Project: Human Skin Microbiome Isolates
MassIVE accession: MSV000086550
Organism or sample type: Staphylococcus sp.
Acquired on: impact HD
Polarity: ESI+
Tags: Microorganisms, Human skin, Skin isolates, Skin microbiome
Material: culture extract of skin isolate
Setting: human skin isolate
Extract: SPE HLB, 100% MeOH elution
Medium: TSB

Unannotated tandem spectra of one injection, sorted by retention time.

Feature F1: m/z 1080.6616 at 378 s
{"peak_mz": [1080.6631,1077.6829,1066.6573,1064.6609,1063.6503,1062.6499,1060.6594,1059.6974,1058.6714,738.4758,729.4174,699.4803],
 "height": [1000,17,10,16,44,55,11,13,39,13,12,11]}

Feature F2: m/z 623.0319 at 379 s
{"peak_mz": [623.0317,558.0142,541.0060,540.0038,478.9800,477.9861,475.9892,457.9779,455.9830,415.9651,413.9712,395.9606,393.9642,373.9574,353.9483,352.9355,351.9513,349.9567,333.9394,331.9449,329.9479,311.9385,309.9420,290.9170,289.9320,287.9360,269.9237,125.9689],
 "height": [916,351,91,1000,47,403,241,75,238,143,190,56,263,45,66,51,108,43,61,141,51,42,57,62,72,51,42,43]}

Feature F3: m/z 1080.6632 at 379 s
{"peak_mz": [1080.6594,1078.2687,1076.7057,1076.6420,1072.7017,1064.6844,1063.6527,1062.6550,1060.6707,1059.6838,1058.6813,1044.6429,982.6431,739.4783,738.4764,343.1492],
 "height": [1000,12,28,16,25,24,37,60,12,30,30,11,13,20,15,11]}

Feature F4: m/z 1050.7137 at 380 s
{"peak_mz": [1050.7125,1046.6704,1032.7041,938.6312,937.6254,824.5404,711.4579,709.5131,700.4695,699.4677,597.4302,596.4270,586.3812,578.4156,568.3695,483.3399,465.3298,456.2848,455.2813,370.2510,360.2057,352.2398,342.1938,245.1728,229.1029,227.1605,199.1638,86.0693],
 "height": [773,179,131,118,227,118,139,168,419,1000,137,355,154,161,182,331,241,146,541,229,129,299,412,149,147,347,175,158]}

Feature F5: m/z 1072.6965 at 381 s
{"peak_mz": [1072.6943,1059.6869,1058.6827,828.5106,721.4443],
 "height": [1000,7,12,5,8]}

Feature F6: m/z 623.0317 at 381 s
{"peak_mz": [623.0310,558.0148,541.0074,540.0041,477.9852,475.9901,457.9782,455.9841,415.9663,413.9706,411.9755,395.9577,393.9644,373.9553,353.9479,351.9511,331.9452,309.9389,291.9290,290.9158,289.9316,287.9359,269.9253,204.9588,125.9685],
 "height": [1000,359,105,983,393,238,66,202,142,143,35,51,240,43,41,92,132,36,49,36,68,61,53,37,36]}

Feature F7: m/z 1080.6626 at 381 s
{"peak_mz": [1080.6628,1077.7153,1076.7073,1076.6499,1074.7026,1073.6954,1072.6897,1063.6482,1062.6609,1060.6814,1059.6775,1058.6791,738.4938],
 "height": [1000,27,66,22,18,19,72,41,72,22,23,49,35]}

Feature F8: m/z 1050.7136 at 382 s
{"peak_mz": [1050.7125,1046.6671,938.6262,937.6278,711.4562,709.5113,700.4711,699.4662,597.4277,596.4247,586.3804,578.4135,568.3688,483.3402,473.2935,465.3281,456.2869,455.2825,409.2751,370.2521,360.2052,352.2398,342.1932,245.1719,229.1039,227.1606,199.1638,86.0694],
 "height": [796,127,126,259,140,175,379,1000,130,374,144,155,231,376,155,278,157,665,134,220,121,283,514,160,232,344,188,205]}

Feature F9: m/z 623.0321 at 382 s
{"peak_mz": [623.0315,559.0185,558.0140,541.0055,540.0036,478.9874,477.9856,475.9904,457.9772,455.9823,415.9674,413.9720,395.9606,393.9632,373.9571,353.9458,351.9511,349.9549,333.9395,331.9441,329.9494,291.9276,290.9159,289.9314,287.9366,269.9240,125.9691],
 "height": [929,36,329,110,1000,35,375,205,61,193,131,151,38,205,47,39,66,39,43,128,45,37,44,78,35,57,38]}

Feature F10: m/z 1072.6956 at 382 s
{"peak_mz": [1072.6956,1068.6549,1060.6890,1059.6792,1058.6820,828.5067,721.4512],
 "height": [1000,6,5,12,20,6,8]}

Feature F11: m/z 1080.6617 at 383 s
{"peak_mz": [1080.6625,1077.6560,1077.2780,1076.7037,1072.6907,1064.6533,1063.6700,1062.6393,1059.6832,1058.6815,729.4006],
 "height": [1000,14,14,32,15,16,23,44,25,38,13]}

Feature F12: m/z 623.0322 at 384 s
{"peak_mz": [623.0317,558.0135,541.0068,540.0043,477.9844,475.9897,457.9787,455.9834,415.9668,413.9701,395.9617,393.9637,373.9568,371.9598,353.9469,352.9381,351.9517,333.9400,331.9442,329.9485,311.9366,291.9277,290.9146,289.9323,287.9357,274.9199,269.9269,125.9694],
 "height": [973,332,115,1000,421,281,74,246,147,180,52,279,49,39,55,42,92,50,161,54,41,50,56,83,48,51,58,45]}

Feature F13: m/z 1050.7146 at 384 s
{"peak_mz": [1050.7169,1032.7017,937.6268,709.5131,700.4704,699.4674,686.4549,685.4519,610.4434,596.4279,592.4315,586.3767,554.3541,497.3542,483.3405,479.3439,455.2816,441.2652,384.2682,366.2542,360.2059,342.1931,328.1762,245.1727,229.1035,227.1604,199.1635,86.0695],
 "height": [975,147,185,179,122,363,366,1000,256,138,129,137,205,233,152,146,292,373,172,186,151,304,249,195,133,365,141,126]}

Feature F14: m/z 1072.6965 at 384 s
{"peak_mz": [1072.6958,1060.6848,1059.6758,1058.6864,959.6050,828.5057,707.4561],
 "height": [1000,14,27,31,5,5,7]}

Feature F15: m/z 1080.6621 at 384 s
{"peak_mz": [1080.6627,1077.6797,1076.7087,1073.6924,1072.6914,1064.6705,1063.6598,1062.6552,1060.6301,1059.6815,1058.6865,738.4799,729.4043],
 "height": [1000,14,19,17,13,11,48,71,12,33,36,19,14]}

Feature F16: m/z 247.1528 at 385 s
{"peak_mz": [189.0982,165.0941,148.0659,125.0666,124.0638,120.0554,107.0347,83.0324],
 "height": [48,81,358,46,1000,55,201,47]}

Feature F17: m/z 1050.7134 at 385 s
{"peak_mz": [1050.7136,1032.6997,937.6296,725.4698,709.5113,687.4595,686.4526,685.4512,667.4419,610.4406,592.4317,554.3527,497.3556,479.3429,455.2841,442.2673,441.2655,384.2692,366.2567,360.2065,342.1933,328.1773,245.1711,229.1028,227.1598,201.1065,199.1625,86.0694],
 "height": [900,137,144,117,144,100,370,1000,108,258,152,182,281,199,138,120,454,214,259,113,183,268,124,169,346,114,117,135]}

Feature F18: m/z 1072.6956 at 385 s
{"peak_mz": [1072.6947,1059.6757,1058.6794,828.5167,707.4377],
 "height": [1000,11,16,5,9]}

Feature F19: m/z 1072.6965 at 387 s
{"peak_mz": [1072.6953,1058.6899,828.5206,707.4316],
 "height": [1000,7,7,8]}

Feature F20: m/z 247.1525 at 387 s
{"peak_mz": [172.0953,165.0943,154.0527,148.0655,124.0633,120.0593,107.0348,66.0061],
 "height": [48,124,48,321,1000,48,93,30]}

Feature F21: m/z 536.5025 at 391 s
{"peak_mz": [533.4128,533.3900,518.4833,355.0610,312.2886,311.2843,299.2959,284.2809,283.2545,282.2685,281.2843,281.2552,280.2493,265.2626,264.2549,263.2435,262.2394,256.2481,223.0433,184.8719,151.1269,121.0784,95.0576,94.0389,91.0256],
 "height": [67,45,46,46,45,237,56,89,144,298,56,44,214,129,508,236,1000,292,58,119,63,45,59,86,47]}

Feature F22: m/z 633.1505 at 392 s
{"peak_mz": [633.1499,630.3600,357.0606,356.0602,355.0595,301.0471,300.0499,226.0232,225.0258,194.9851,184.0527,183.1297],
 "height": [1000,19,67,18,32,23,38,16,22,39,20,17]}

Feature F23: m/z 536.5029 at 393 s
{"peak_mz": [533.3723,519.4982,497.2740,363.1675,311.2874,299.2998,284.2835,283.2542,282.2661,281.2822,280.2536,265.2590,264.2560,263.2434,262.2396,256.2489,184.8686,135.0811,109.0737,105.0488,95.0597,94.0385],
 "height": [82,63,124,85,189,67,128,169,567,72,160,176,525,242,1000,357,68,63,54,81,76,81]}

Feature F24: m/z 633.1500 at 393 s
{"peak_mz": [633.1503,631.5206,631.4478,537.4892,457.2145,361.0157,360.0215,359.0211,357.0579,356.0579,355.0595,301.0481,300.0533,299.0507,287.9948,286.9949,286.0020,284.9985,281.0482,226.0206,225.0370,224.0509,223.0466,194.9844,184.8732,169.0333,167.0342,73.0170],
 "height": [1000,12,13,15,9,15,11,14,37,24,25,45,13,29,9,22,12,26,12,13,21,14,30,15,9,11,15,17]}

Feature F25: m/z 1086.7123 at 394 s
{"peak_mz": [1086.7095,1083.6698,1082.6729,843.5348,842.5409,707.4337],
 "height": [1000,9,10,10,12,6]}

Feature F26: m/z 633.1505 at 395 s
{"peak_mz": [633.1492,631.4960,631.4553,631.4120,631.3399,373.0852,361.0166,358.0545,357.0659,356.0601,355.0620,301.0453,299.0443,286.9967,285.0005,226.0285,225.0412,223.0494,194.9846,167.0362,140.0456],
 "height": [1000,50,44,29,30,30,32,31,91,50,55,56,39,48,27,36,78,48,64,31,27]}

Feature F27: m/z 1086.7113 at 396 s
{"peak_mz": [1086.7103],
 "height": [1000]}

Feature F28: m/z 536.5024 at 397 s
{"peak_mz": [533.4188,533.3723,533.3386,518.4965,497.2718,311.2826,284.2825,283.2474,282.2666,281.2847,281.2582,280.2508,274.2646,265.2587,264.2565,263.2424,262.2397,256.2494,251.1117,251.0299,239.2254,235.1187,205.0650,135.0948,95.0587,94.0389,80.0210],
 "height": [58,65,49,75,123,245,260,147,405,53,107,234,53,107,633,301,1000,326,51,58,56,53,63,55,62,70,53]}

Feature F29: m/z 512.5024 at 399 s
{"peak_mz": [512.4980,510.3346,311.2840,284.2570,283.2528,267.1052,257.2537,256.2493,228.2159,184.8709,137.0377],
 "height": [642,57,101,216,750,58,177,1000,77,79,52]}

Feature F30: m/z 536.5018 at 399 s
{"peak_mz": [534.4665,533.3773,518.4882,497.2732,311.2845,299.2916,284.2847,283.2525,282.2661,281.2523,280.2509,274.2629,265.2588,264.2560,263.2426,262.2402,256.2503,223.0808,191.0550,185.8693,184.8703,94.0389,93.0420],
 "height": [47,59,47,113,221,68,155,127,383,95,232,45,104,446,278,1000,336,45,47,62,98,217,62]}

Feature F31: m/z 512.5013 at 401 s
{"peak_mz": [512.4988,510.3441,509.2840,311.2788,284.2537,283.2507,274.2587,257.2527,256.2497,239.0771,228.2149,209.0651],
 "height": [664,121,55,60,189,973,110,287,1000,55,76,87]}

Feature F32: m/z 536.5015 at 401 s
{"peak_mz": [534.4444,533.4209,533.3538,518.4922,477.2200,311.2831,284.2828,283.2555,282.2661,281.2862,280.2501,265.2727,264.2545,263.2427,262.2393,257.2539,256.2517,251.1093,237.0958,184.8690,135.0932,95.0589,93.0430,91.0289,70.0331],
 "height": [47,56,52,45,47,214,151,124,528,98,214,71,607,229,1000,70,331,50,70,88,50,75,73,88,49]}

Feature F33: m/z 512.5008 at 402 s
{"peak_mz": [512.4982,510.8379,510.3379,510.2522,509.2571,311.2813,284.2535,283.2507,275.2609,274.2625,267.1064,257.2544,256.2501,228.2168,184.8697,163.0532,90.9498],
 "height": [854,51,103,51,61,63,181,813,47,172,48,196,1000,98,85,54,67]}

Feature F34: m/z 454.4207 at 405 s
{"peak_mz": [451.2697,436.4063,413.2617,409.4250,408.4126,283.2486,271.3041,270.3023,268.2850,255.1069,209.0612,200.1844,185.1176,184.1147,183.0443,167.1075,166.1027,139.0876,138.1057,122.0788,121.0773],
 "height": [45,186,142,97,249,44,152,1000,159,55,43,43,130,700,48,45,336,43,576,47,58]}

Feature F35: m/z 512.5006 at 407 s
{"peak_mz": [512.4982,367.1607,335.2092,311.2853,284.2556,283.2522,282.2740,274.2610,258.2571,257.2524,256.2506,228.2186,209.0596,195.0856,184.8704,102.0680],
 "height": [572,42,42,87,256,843,43,107,48,239,1000,72,43,60,83,56]}

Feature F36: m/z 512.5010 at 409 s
{"peak_mz": [512.4991,311.2826,284.2542,283.2520,274.2601,257.2525,256.2498,253.8759,228.2162,197.0607,195.0859,191.0495,184.8729,123.0187,102.0670],
 "height": [536,99,218,1000,83,191,894,79,42,54,48,47,109,52,41]}

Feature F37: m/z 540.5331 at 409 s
{"peak_mz": [540.5309,538.2601,497.2685,442.2303,313.2923,312.2867,311.2840,285.2897,284.2828,283.2520,282.2668,281.2877,280.2509,274.2620,266.2711,265.2555,264.2563,263.2451,262.2405,257.2532,256.2491,235.1155,184.8740,123.0556,88.0512,81.0406],
 "height": [828,62,132,69,60,175,381,105,366,365,410,81,54,50,82,134,1000,220,86,130,569,53,72,65,51,61]}

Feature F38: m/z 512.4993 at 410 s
{"peak_mz": [512.5009,311.2799,284.2566,283.2541,274.2717,257.2508,256.2512,228.2191,123.0197,88.0484],
 "height": [930,100,301,1000,66,186,988,52,58,75]}

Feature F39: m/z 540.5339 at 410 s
{"peak_mz": [540.5338,537.5745,498.2757,497.2738,312.2895,311.2853,299.2954,284.2810,283.2533,282.2663,274.2610,265.2569,264.2546,263.2469,262.2404,257.2579,256.2499,209.0606,184.8724,181.0657,111.0923],
 "height": [842,49,48,103,167,671,74,257,384,592,69,273,1000,57,109,120,639,51,95,51,54]}

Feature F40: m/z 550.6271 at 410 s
{"peak_mz": [550.6266,547.4742,547.4246,547.3817,512.2965,298.3392,237.0940,229.1379,195.0908],
 "height": [1000,25,32,41,26,32,38,35,26]}

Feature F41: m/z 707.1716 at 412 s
{"peak_mz": [707.1702,705.5491,705.4805,705.4340,705.3712,703.5836,607.3868,563.5039,537.4786,523.4669,361.0138,359.0177,357.0529,356.0593,355.0621,301.0490,224.0493,223.0503,184.8698,149.0248],
 "height": [1000,20,20,23,35,17,14,14,25,19,18,21,29,41,36,27,19,26,19,14]}

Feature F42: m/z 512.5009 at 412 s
{"peak_mz": [512.4993,509.3025,509.2578,451.2068,311.2798,284.2544,283.2510,274.2566,257.2513,256.2514,256.2147,228.2166,184.8719],
 "height": [542,73,97,45,57,112,1000,60,150,754,52,94,49]}

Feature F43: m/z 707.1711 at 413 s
{"peak_mz": [707.1705,705.5199,705.4522,705.3899,705.3456,704.4682,449.2018,431.0783,372.0972,371.0897,362.0198,361.0151,360.0257,359.0177,357.0609,356.0599,355.0616,301.0550,300.0511,299.0507,286.9958,285.9960,284.9953,225.0276,224.0494,223.0498,167.0366,162.9585],
 "height": [1000,12,11,12,10,7,9,18,14,7,9,24,9,9,42,23,17,11,18,47,8,7,18,16,13,18,18,7]}

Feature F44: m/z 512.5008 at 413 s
{"peak_mz": [512.5012,510.3348,509.3054,311.2816,284.2562,283.2513,274.2596,257.2540,256.2509,237.0956,228.2168,223.0759,137.0350],
 "height": [563,77,99,74,241,1000,109,185,830,45,83,48,49]}

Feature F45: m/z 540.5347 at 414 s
{"peak_mz": [540.5353,537.4991,497.2838,313.2856,312.2897,311.2856,302.2959,299.2915,285.2901,284.2840,283.2530,282.2675,281.2555,274.2631,265.2601,264.2560,263.2466,257.2575,256.2499,184.8729,123.0181,97.0740],
 "height": [573,47,55,57,98,604,66,51,70,360,293,523,49,114,162,1000,145,90,520,45,68,70]}

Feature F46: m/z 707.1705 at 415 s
{"peak_mz": [707.1694,705.5032,705.3754,431.0809,429.0815,373.0912,371.0975,362.0196,361.0146,360.0207,359.0201,358.0555,357.0604,356.0621,355.0635,305.0103,303.0056,301.0494,300.0523,299.0540,286.9958,286.0039,284.9990,281.0417,227.0279,225.0266,224.0471,223.0484],
 "height": [1000,7,8,17,6,13,6,7,17,18,18,13,44,35,31,12,8,17,20,24,20,6,13,6,10,13,11,26]}

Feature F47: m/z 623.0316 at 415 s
{"peak_mz": [623.0314,558.0158,541.0072,540.0047,478.9811,477.9846,475.9890,457.9779,455.9830,415.9665,413.9722,393.9639,373.9562,353.9466,352.9370,351.9520,333.9400,331.9453,329.9501,291.9290,290.9188,289.9325,287.9355,269.9254],
 "height": [1000,308,86,929,37,363,211,56,229,133,113,233,51,52,38,86,42,131,42,44,39,45,51,34]}

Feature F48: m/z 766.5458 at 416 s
{"peak_mz": [766.5467,764.5447,763.6253,763.4500,709.1718,708.1738,707.1724,592.5178,591.5165,590.5132,123.0170,102.1009],
 "height": [1000,28,29,39,27,48,46,29,148,324,33,27]}

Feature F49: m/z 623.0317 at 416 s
{"peak_mz": [623.0316,558.0153,541.0095,540.0035,478.9830,477.9866,475.9909,457.9770,455.9824,415.9654,413.9713,395.9604,393.9648,391.9693,373.9571,353.9468,351.9518,333.9391,331.9443,329.9495,309.9420,291.9284,290.9148,289.9309,287.9365,269.9236,247.9181,125.9688],
 "height": [996,365,113,1000,44,429,243,72,252,171,157,51,294,41,66,65,106,49,156,52,43,46,59,69,58,55,44,47]}

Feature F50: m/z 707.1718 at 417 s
{"peak_mz": [707.1694,705.4803,705.3847,704.5084,703.5176,691.6068,423.1840,357.0629,355.0666,319.2551,197.0582,86.0690],
 "height": [1000,38,63,35,34,31,33,37,46,35,32,36]}

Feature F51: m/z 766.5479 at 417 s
{"peak_mz": [766.5434,764.5300,763.5168,591.5191,590.5146,455.2951,451.2617,449.2703,344.7621,198.0663,102.1017],
 "height": [1000,36,64,134,242,37,37,35,34,35,72]}
